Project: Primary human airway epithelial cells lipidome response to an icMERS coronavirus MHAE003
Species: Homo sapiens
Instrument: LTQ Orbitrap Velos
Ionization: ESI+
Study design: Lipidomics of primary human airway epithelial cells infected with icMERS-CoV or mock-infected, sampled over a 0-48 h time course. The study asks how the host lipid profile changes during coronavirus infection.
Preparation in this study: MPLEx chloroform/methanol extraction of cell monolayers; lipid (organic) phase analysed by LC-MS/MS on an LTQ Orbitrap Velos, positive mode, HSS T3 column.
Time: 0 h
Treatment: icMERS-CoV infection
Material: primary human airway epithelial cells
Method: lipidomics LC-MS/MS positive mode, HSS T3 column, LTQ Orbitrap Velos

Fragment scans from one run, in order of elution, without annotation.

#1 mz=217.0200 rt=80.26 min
data = [
    (60.0915,7),
    (84.9991,9),
    (114.0366,16),
    (115.1497,28),
    (119.8489,12),
    (124.9694,40),
    (129.1154,15),
    (130.0428,5),
    (145.0265,14),
    (146.0547,9),
    (154.2017,10),
    (155.1754,74),
    (156.1225,56),
    (158.1649,100),
    (158.9739,54),
    (160.2042,41),
    (161.9342,8),
    (173.0877,69),
    (174.0298,55),
    (176.1675,69),
    (176.9073,22),
    (180.1451,35),
    (200.9542,24)
]

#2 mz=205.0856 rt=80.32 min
data = [
    (108.9164,14),
    (124.0371,4),
    (137.0832,2),
    (147.0678,24),
    (161.9182,5),
    (163.1477,100),
    (164.1330,10),
    (171.8793,3),
    (179.9411,3),
    (182.1903,4),
    (185.0774,3),
    (187.1963,38)
]

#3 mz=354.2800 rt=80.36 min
data = [
    (103.1426,100),
    (175.1814,56),
    (312.3840,1),
    (335.7607,3),
    (337.4102,31)
]

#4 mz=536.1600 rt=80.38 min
data = [
    (149.0447,44),
    (167.0552,16),
    (221.0839,9),
    (223.0632,10),
    (225.0431,2),
    (239.0946,7),
    (281.0508,52),
    (297.0815,2),
    (299.0613,100),
    (302.9089,4),
    (304.9027,2),
    (320.9191,7),
    (322.9143,4),
    (341.0171,7),
    (344.9754,15),
    (355.0698,2),
    (358.8436,5),
    (359.0282,19),
    (392.8499,1),
    (415.0357,52),
    (417.8564,23),
    (433.8521,2),
    (434.8606,4),
    (451.8616,6),
    (476.7567,7),
    (476.8694,43),
    (494.8820,2),
    (503.1063,7)
]

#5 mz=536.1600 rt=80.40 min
data = [
    (281.1884,19),
    (297.3304,1),
    (299.2663,1),
    (418.2681,1),
    (475.8528,1),
    (476.7824,3),
    (477.7167,1),
    (502.6772,2),
    (503.3270,33),
    (517.8282,8),
    (519.2765,100),
    (520.2483,2),
    (527.4341,1)
]

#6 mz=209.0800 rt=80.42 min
data = [
    (121.1575,2),
    (126.8336,4),
    (133.1752,1),
    (149.1626,100),
    (153.8892,1),
    (163.1809,5),
    (165.8339,9),
    (167.1577,47),
    (167.9577,3),
    (181.1427,4)
]

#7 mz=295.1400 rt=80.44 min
data = [
    (98.9919,1),
    (138.1826,7),
    (139.1417,3),
    (140.1790,19),
    (163.1877,2),
    (166.1890,1),
    (167.1731,2),
    (179.2178,2),
    (196.2401,47),
    (197.2434,7),
    (207.1681,1),
    (208.1756,2),
    (209.2672,2),
    (212.2602,2),
    (213.0866,1),
    (223.2704,5),
    (224.1342,2),
    (225.2685,2),
    (235.2274,15),
    (236.2198,2),
    (237.2748,13),
    (238.2990,100),
    (239.0757,7),
    (250.2413,1),
    (253.1778,4),
    (278.2832,45),
    (279.1718,2)
]

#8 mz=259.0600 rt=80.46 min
data = [
    (112.1143,2),
    (129.1518,18),
    (131.0599,3),
    (133.1645,3),
    (139.1795,6),
    (144.1208,3),
    (145.1258,4),
    (157.1151,6),
    (158.1888,2),
    (162.1231,100),
    (162.8832,5),
    (175.1577,13),
    (185.2212,95),
    (186.7897,6),
    (189.2426,5),
    (199.2536,47),
    (200.1817,9),
    (213.1907,5),
    (218.2530,2),
    (224.2219,6),
    (229.2057,26),
    (241.2740,71),
    (242.2496,38)
]

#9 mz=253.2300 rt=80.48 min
data = [
    (135.0405,1),
    (138.1674,57),
    (139.1710,25),
    (151.1754,2),
    (153.1548,26),
    (155.1852,8),
    (156.1929,5),
    (156.9211,1),
    (166.2085,2),
    (169.2188,2),
    (178.2017,20),
    (195.1921,7),
    (197.2065,3),
    (210.2283,7),
    (211.1267,15),
    (235.2785,100),
    (236.2470,45),
    (237.0439,3)
]

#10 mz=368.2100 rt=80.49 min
data = [
    (132.1764,100),
    (173.1802,1),
    (201.2198,1),
    (227.2543,2),
    (283.3271,2),
    (284.2378,1),
    (305.2522,1),
    (306.3234,1),
    (308.3139,5),
    (309.3672,2),
    (310.3373,3),
    (322.6776,1),
    (326.3675,2),
    (332.3870,1),
    (349.8410,5)
]

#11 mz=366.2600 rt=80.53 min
data = [
    (179.9566,3),
    (192.1734,2),
    (196.2168,3),
    (199.2569,2),
    (208.9263,3),
    (219.2330,3),
    (221.2405,3),
    (238.1758,3),
    (248.2360,4),
    (252.3116,3),
    (264.2536,5),
    (269.0078,3),
    (282.2258,4),
    (289.3466,5),
    (291.2686,3),
    (292.3348,4),
    (294.7303,7),
    (296.8853,3),
    (306.2498,20),
    (308.0789,31),
    (309.0982,17),
    (310.3416,6),
    (312.3639,4),
    (320.7321,3),
    (324.3748,9),
    (333.7065,3),
    (336.3145,4),
    (348.4202,100)
]

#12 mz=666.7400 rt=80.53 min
data = [
    (339.3816,2),
    (352.3938,27),
    (353.3973,35),
    (354.4004,4),
    (356.3887,3),
    (357.3918,4),
    (647.7267,25),
    (648.7306,8),
    (666.7408,100)
]

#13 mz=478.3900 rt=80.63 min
data = [
    (95.0852,2),
    (102.1276,13),
    (103.1312,3),
    (109.1008,3),
    (123.1168,3),
    (167.9936,5),
    (281.9081,2),
    (304.9037,13),
    (322.9145,27),
    (337.2701,3),
    (346.1640,2),
    (360.8377,27),
    (393.3788,2),
    (418.8574,8),
    (419.8521,100),
    (437.8550,3)
]

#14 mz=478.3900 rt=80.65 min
data = [
    (194.1254,9),
    (197.1752,10),
    (232.2918,10),
    (333.3266,9),
    (349.3713,10),
    (357.2569,10),
    (361.9826,15),
    (380.3954,10),
    (390.2799,16),
    (392.4591,15),
    (393.3755,47),
    (394.2363,38),
    (397.3930,9),
    (403.8079,9),
    (415.4986,21),
    (418.2896,36),
    (419.1746,51),
    (420.1937,65),
    (421.3997,26),
    (433.4929,26),
    (434.3964,15),
    (436.3797,27),
    (438.4032,14),
    (442.5108,19),
    (443.4170,29),
    (450.4622,14),
    (459.6744,58),
    (461.4032,100)
]

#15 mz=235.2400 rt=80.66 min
data = [
    (111.1475,2),
    (112.1536,6),
    (113.1507,5),
    (119.1118,10),
    (123.1595,4),
    (133.1347,7),
    (135.1436,3),
    (138.1362,100),
    (140.1395,2),
    (143.0065,2),
    (147.1880,3),
    (151.1675,2),
    (152.0980,6),
    (157.1558,2),
    (173.0021,2),
    (175.2233,39),
    (179.1791,8),
    (193.0243,88),
    (193.8920,7),
    (207.2170,9),
    (207.9274,3),
    (217.2745,97),
    (218.1905,33),
    (218.8282,6)
]

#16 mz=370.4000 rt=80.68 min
data = [
    (125.1666,10),
    (190.0917,8),
    (195.1765,13),
    (199.8514,7),
    (222.1145,15),
    (227.2586,34),
    (239.2888,8),
    (240.2505,13),
    (250.2696,18),
    (251.9175,8),
    (252.7429,23),
    (269.0803,17),
    (282.3487,26),
    (283.7218,16),
    (285.0646,18),
    (285.9893,21),
    (287.2323,19),
    (288.1592,8),
    (310.2740,95),
    (311.2742,30),
    (312.3628,64),
    (313.3482,34),
    (329.3408,100),
    (342.4194,16)
]

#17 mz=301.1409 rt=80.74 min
data = [
    (79.0912,9),
    (104.9325,7),
    (147.1089,14),
    (153.1073,17),
    (166.2038,12),
    (180.8659,18),
    (191.1290,8),
    (193.2154,11),
    (209.8593,8),
    (212.2486,33),
    (213.2108,20),
    (217.2733,25),
    (227.1888,45),
    (234.9027,7),
    (241.2251,100),
    (243.1817,38),
    (255.7864,98),
    (257.1507,8),
    (258.7117,54),
    (259.3120,30),
    (263.7882,7),
    (271.2661,19),
    (285.2777,17)
]

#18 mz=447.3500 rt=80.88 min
data = [
    (141.1146,72),
    (149.0221,6),
    (167.1373,2),
    (235.2323,8),
    (253.2380,2),
    (275.2034,1),
    (286.3260,1),
    (287.2257,2),
    (289.1342,100),
    (289.7540,3),
    (292.1378,2),
    (303.3136,2),
    (307.2964,32),
    (308.1581,2),
    (343.2732,3),
    (355.3695,1),
    (362.0764,4),
    (363.1920,3),
    (387.4542,5),
    (389.3579,9),
    (403.3568,3),
    (404.4277,1),
    (411.3587,4),
    (429.3979,26),
    (430.3188,9),
    (431.2287,42),
    (432.0193,2),
    (438.8153,1)
]

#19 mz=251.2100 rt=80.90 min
data = [
    (98.1365,7),
    (117.1026,4),
    (123.1601,3),
    (124.1465,14),
    (126.1523,1),
    (133.1629,2),
    (135.1450,1),
    (137.1346,2),
    (154.1999,100),
    (169.2171,1),
    (179.2142,17),
    (191.2417,13),
    (193.2014,6),
    (205.1663,3),
    (209.1912,5),
    (223.2643,3),
    (233.2556,47),
    (234.2483,22),
    (235.0967,1)
]

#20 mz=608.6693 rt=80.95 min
data = [
    (590.9366,100),
    (591.9008,36)
]

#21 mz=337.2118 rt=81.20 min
data = [
    (95.1284,2),
    (111.0146,3),
    (127.0692,3),
    (139.1493,2),
    (153.1430,4),
    (179.1034,8),
    (180.0441,3),
    (181.1982,4),
    (189.1964,2),
    (191.9771,3),
    (195.1959,5),
    (210.2176,2),
    (211.2645,4),
    (239.2079,2),
    (249.2100,8),
    (266.3289,3),
    (272.2119,2),
    (275.2879,4),
    (276.3102,2),
    (277.3260,25),
    (278.2874,5),
    (292.7220,3),
    (293.3669,6),
    (294.3590,2),
    (296.8851,2),
    (319.3446,100),
    (321.1805,2)
]

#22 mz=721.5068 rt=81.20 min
data = [
    (146.8949,2),
    (146.9805,2),
    (149.1030,2),
    (184.0731,100),
    (185.0762,8),
    (273.3330,2),
    (357.1441,2),
    (435.0306,2),
    (469.2035,3),
    (543.2833,2),
    (547.9313,2),
    (595.3362,3),
    (600.1345,2)
]

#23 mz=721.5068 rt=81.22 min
data = [
    (184.1467,28),
    (184.9971,8),
    (356.7712,6),
    (397.4080,10),
    (507.7216,6),
    (533.7642,9),
    (575.9067,11),
    (580.8373,23),
    (595.5815,29),
    (596.6230,6),
    (597.7545,22),
    (606.9459,6),
    (623.6419,9),
    (636.5453,21),
    (637.3680,9),
    (643.8138,6),
    (661.1842,13),
    (661.8496,8),
    (662.8806,14),
    (663.7053,18),
    (677.6007,17),
    (678.6816,7),
    (679.9244,9),
    (685.7509,11),
    (690.9509,6),
    (702.9160,29),
    (703.8873,100),
    (704.8264,27)
]

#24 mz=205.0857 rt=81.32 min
data = [
    (97.1298,1),
    (113.1100,8),
    (135.1723,5),
    (147.1318,7),
    (148.1579,15),
    (149.1473,100),
    (161.1599,9),
    (163.1545,82),
    (164.1997,24),
    (187.1910,32)
]

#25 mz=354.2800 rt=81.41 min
data = [
    (87.1082,2),
    (175.1642,100),
    (226.8051,1),
    (267.2882,2),
    (294.3365,5),
    (310.3415,1),
    (312.3792,2),
    (318.3907,2),
    (319.3408,2),
    (337.4016,59),
    (338.1567,1)
]

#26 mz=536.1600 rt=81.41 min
data = [
    (149.0447,40),
    (167.0553,16),
    (221.0839,9),
    (223.0634,8),
    (225.0434,2),
    (239.0940,5),
    (281.0508,57),
    (297.0830,2),
    (299.0614,100),
    (302.9084,3),
    (304.9046,2),
    (320.9188,7),
    (322.9148,4),
    (326.9675,2),
    (341.0170,7),
    (344.9759,14),
    (355.0698,1),
    (358.8439,4),
    (359.0283,16),
    (392.8475,2),
    (415.0359,54),
    (417.8567,21),
    (433.8490,3),
    (434.8599,4),
    (451.8623,6),
    (476.7582,6),
    (476.8697,44),
    (503.1069,8)
]

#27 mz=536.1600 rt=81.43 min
data = [
    (281.2062,22),
    (297.2755,2),
    (299.2668,1),
    (476.3419,2),
    (477.0806,3),
    (478.0390,1),
    (501.7686,1),
    (503.2708,39),
    (517.7547,5),
    (519.2426,100),
    (519.9645,7)
]

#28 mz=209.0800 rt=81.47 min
data = [
    (96.0932,2),
    (123.1548,5),
    (135.1502,3),
    (149.1281,100),
    (154.1745,1),
    (167.0007,71),
    (168.1072,1),
    (173.1326,2),
    (179.2272,1),
    (180.0948,1),
    (181.1819,5),
    (188.9165,2),
    (192.2464,14)
]

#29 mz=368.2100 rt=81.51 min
data = [
    (86.0987,2),
    (132.1354,100),
    (242.3001,2),
    (272.3165,1),
    (283.3500,1),
    (308.3204,6),
    (311.3659,1),
    (325.3100,1),
    (326.3990,2),
    (349.7159,3),
    (351.4108,7)
]

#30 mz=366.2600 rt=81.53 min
data = [
    (97.1012,24),
    (102.9644,20),
    (106.9478,20),
    (109.1001,27),
    (109.8969,20),
    (154.1199,100),
    (173.2137,25),
    (205.9617,24),
    (218.0070,18),
    (268.3003,46),
    (307.7931,27),
    (348.2150,33),
    (348.2555,22),
    (348.3046,24)
]

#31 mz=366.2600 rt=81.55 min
data = [
    (97.1225,3),
    (138.0759,3),
    (155.0516,6),
    (163.1789,5),
    (232.1811,3),
    (240.3010,3),
    (247.2876,3),
    (255.2015,4),
    (280.1631,4),
    (281.3344,8),
    (289.2959,4),
    (290.2256,3),
    (296.3351,3),
    (304.3151,6),
    (306.1349,25),
    (307.2381,6),
    (308.2870,17),
    (309.3240,7),
    (314.7760,3),
    (318.3077,3),
    (321.3402,12),
    (322.2972,4),
    (323.3174,7),
    (324.3159,18),
    (347.3995,3),
    (348.4073,100),
    (349.3884,34),
    (350.0683,3)
]

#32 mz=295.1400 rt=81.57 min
data = [
    (138.1201,11),
    (139.0880,3),
    (149.1606,3),
    (155.1760,2),
    (168.0159,4),
    (169.1274,4),
    (179.2283,7),
    (181.2183,49),
    (197.1588,3),
    (205.2450,2),
    (206.7689,5),
    (212.1656,3),
    (213.2453,2),
    (235.2111,10),
    (236.2726,7),
    (239.2684,3),
    (249.2630,6),
    (253.2263,15),
    (259.3090,11),
    (261.2639,4),
    (263.2837,5),
    (277.3383,100),
    (279.0916,2)
]

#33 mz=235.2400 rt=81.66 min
data = [
    (118.1518,100),
    (138.1816,12),
    (165.1475,2),
    (174.1842,2),
    (178.2263,16),
    (189.2320,1),
    (193.1178,12),
    (217.2354,10),
    (218.2077,3)
]

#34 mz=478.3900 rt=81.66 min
data = [
    (91.9256,2),
    (95.0856,3),
    (102.1275,10),
    (103.1305,3),
    (109.1012,4),
    (111.1174,3),
    (121.9076,3),
    (167.9932,6),
    (191.1235,2),
    (245.7260,2),
    (288.1071,3),
    (290.9486,2),
    (304.9024,13),
    (322.9146,33),
    (337.2712,4),
    (354.2426,3),
    (360.8378,28),
    (384.6638,2),
    (418.8550,11),
    (419.8518,100)
]

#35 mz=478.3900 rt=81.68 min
data = [
    (151.0688,5),
    (221.2730,5),
    (309.3441,5),
    (335.2542,5),
    (337.3670,9),
    (347.2810,6),
    (359.2501,5),
    (363.3191,7),
    (391.4297,6),
    (392.7835,6),
    (393.4374,27),
    (394.3183,14),
    (404.4695,8),
    (415.4432,6),
    (418.2355,24),
    (419.1599,30),
    (420.3076,35),
    (421.2309,6),
    (432.4435,8),
    (433.4809,15),
    (434.2747,10),
    (436.6849,5),
    (441.9282,5),
    (442.6880,9),
    (443.4545,16),
    (460.5308,100),
    (461.5020,66),
    (469.8702,7)
]

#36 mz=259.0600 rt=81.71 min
data = [
    (127.1178,4),
    (138.1653,4),
    (153.1871,3),
    (154.9836,5),
    (158.2028,10),
    (175.2235,2),
    (177.1942,7),
    (185.1742,100),
    (185.9578,3),
    (202.2261,16),
    (203.2171,9),
    (213.2593,18),
    (226.2438,2),
    (229.1886,30),
    (243.2035,5)
]

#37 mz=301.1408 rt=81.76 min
data = [
    (84.0031,15),
    (158.8977,27),
    (162.9553,18),
    (179.2088,21),
    (181.0070,16),
    (183.2156,15),
    (188.2153,37),
    (193.2364,39),
    (193.8607,41),
    (202.1464,35),
    (221.1546,17),
    (242.2570,20),
    (243.2351,87),
    (256.2580,62),
    (257.8049,48),
    (259.2390,35),
    (265.2628,100)
]

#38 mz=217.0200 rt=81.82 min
data = [
    (109.1140,3),
    (111.0766,4),
    (129.0822,6),
    (130.1321,4),
    (132.1526,1),
    (133.8549,4),
    (143.1598,9),
    (144.8381,1),
    (155.1278,12),
    (157.1905,100),
    (158.1881,30),
    (159.1730,13),
    (162.2108,1),
    (173.1552,30),
    (175.1600,7),
    (176.2057,5),
    (199.0479,57),
    (200.2257,17)
]

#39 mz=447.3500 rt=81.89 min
data = [
    (99.1194,13),
    (141.1204,70),
    (141.8155,2),
    (149.0981,7),
    (167.0950,1),
    (169.1945,2),
    (181.1645,1),
    (259.2797,1),
    (289.1815,100),
    (302.8225,2),
    (307.2936,34),
    (321.3946,2),
    (334.3935,1),
    (335.2453,2),
    (343.2931,3),
    (362.2569,4),
    (363.2024,3),
    (387.2414,7),
    (389.1522,10),
    (401.4797,4),
    (403.4455,2),
    (405.3251,3),
    (411.4180,2),
    (412.4341,2),
    (429.4581,23),
    (431.3206,38),
    (438.9529,1)
]

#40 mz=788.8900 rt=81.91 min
data = [
    (124.9998,1),
    (184.0732,37),
    (185.0769,2),
    (186.0775,1),
    (284.3311,2),
    (788.8943,100)
]

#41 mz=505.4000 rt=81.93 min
data = [
    (107.9666,42),
    (108.0443,100),
    (109.1001,45),
    (149.0456,39),
    (174.1255,41),
    (175.1305,43),
    (258.2389,37),
    (265.1492,34),
    (292.2416,42),
    (301.7208,40),
    (309.0422,38),
    (343.1302,84),
    (388.0917,44)
]

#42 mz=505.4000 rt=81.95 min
data = [
    (282.1531,6),
    (283.2216,6),
    (333.3249,5),
    (335.2601,7),
    (336.2851,7),
    (349.2782,7),
    (359.3765,7),
    (387.6775,6),
    (404.3167,5),
    (405.3719,7),
    (417.4186,11),
    (419.3676,5),
    (420.3087,14),
    (421.1809,8),
    (431.5126,7),
    (445.3939,39),
    (446.6920,4),
    (447.3150,18),
    (448.2647,8),
    (459.5430,7),
    (460.7308,6),
    (461.4886,6),
    (463.4109,15),
    (469.4949,7),
    (487.5357,100),
    (488.5352,36),
    (496.9295,20),
    (497.6067,5)
]

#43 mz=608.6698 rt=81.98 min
data = [
    (590.8547,100),
    (591.8615,37)
]

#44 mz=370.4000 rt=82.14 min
data = [
    (128.1719,16),
    (161.1413,4),
    (164.1979,6),
    (169.1304,8),
    (170.0530,9),
    (195.2147,14),
    (254.1989,6),
    (260.1061,6),
    (271.7314,4),
    (281.3349,6),
    (282.3161,12),
    (285.3115,36),
    (286.0504,5),
    (289.1725,6),
    (295.3425,9),
    (297.2878,10),
    (306.7266,4),
    (311.3075,21),
    (312.3307,52),
    (313.2427,8),
    (326.3906,12),
    (327.3422,10),
    (328.6531,17),
    (329.3018,29),
    (334.7635,8),
    (353.3898,100),
    (354.0708,13),
    (360.2677,4)
]

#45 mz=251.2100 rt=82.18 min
data = [
    (107.9678,2),
    (114.1497,1),
    (118.1217,1),
    (121.1443,2),
    (123.1608,2),
    (125.1224,1),
    (136.1109,2),
    (137.1827,3),
    (154.0728,100),
    (155.0317,6),
    (173.0595,1),
    (187.2036,1),
    (191.2460,12),
    (192.2172,3),
    (195.2330,4),
    (209.2638,6),
    (210.2258,2),
    (233.2449,34),
    (234.2257,18)
]

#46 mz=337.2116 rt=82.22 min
data = [
    (125.1565,14),
    (155.1700,12),
    (167.1360,13),
    (171.1237,10),
    (179.0809,65),
    (201.1167,18),
    (239.2425,10),
    (253.2108,30),
    (266.2978,12),
    (275.3251,16),
    (280.3510,61),
    (292.2610,17),
    (296.2664,13),
    (301.3771,56),
    (320.3451,100),
    (321.1231,10),
    (328.2065,22),
    (329.0778,29)
]

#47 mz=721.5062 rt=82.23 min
data = [
    (95.0846,2),
    (109.1006,2),
    (134.8203,1),
    (184.0730,100),
    (185.0763,8),
    (250.8616,1),
    (260.7960,2),
    (416.0157,2),
    (424.8463,2),
    (469.1971,3),
    (522.0313,2),
    (674.6732,2)
]

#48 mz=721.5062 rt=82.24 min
data = [
    (184.2330,64),
    (356.4283,8),
    (466.7703,9),
    (469.4311,9),
    (533.7040,19),
    (551.5684,8),
    (574.5790,9),
    (578.5456,8),
    (581.0520,22),
    (595.6143,37),
    (597.6545,20),
    (606.8179,15),
    (623.7643,19),
    (636.6781,39),
    (660.0231,8),
    (660.8757,18),
    (661.7488,38),
    (662.5627,8),
    (663.8082,24),
    (664.7249,19),
    (677.4841,9),
    (678.5096,14),
    (679.4503,14),
    (685.6388,22),
    (703.0237,74),
    (703.9468,100),
    (704.8580,43),
    (705.4805,11)
]

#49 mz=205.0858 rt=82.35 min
data = [
    (113.0401,5),
    (130.1529,16),
    (147.0622,55),
    (161.1789,23),
    (163.1770,100),
    (164.2116,60),
    (165.0421,5),
    (188.1201,27)
]

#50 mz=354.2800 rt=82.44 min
data = [
    (103.1094,100),
    (174.0461,2),
    (175.1837,52),
    (176.0333,3),
    (296.3573,1),
    (335.8238,3),
    (337.3839,33)
]

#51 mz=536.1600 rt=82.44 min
data = [
    (149.0447,40),
    (167.0554,14),
    (221.0842,8),
    (223.0633,10),
    (225.0406,2),
    (239.0943,5),
    (281.0508,52),
    (297.0824,2),
    (299.0614,100),
    (302.9083,5),
    (304.9025,2),
    (320.9190,10),
    (322.9142,5),
    (326.9638,2),
    (341.0172,7),
    (344.9758,11),
    (355.0711,2),
    (358.8438,6),
    (359.0277,16),
    (415.0359,54),
    (417.8567,25),
    (433.8499,3),
    (434.8585,5),
    (451.8627,7),
    (476.7588,10),
    (476.8697,55),
    (494.8839,2),
    (503.1071,10)
]
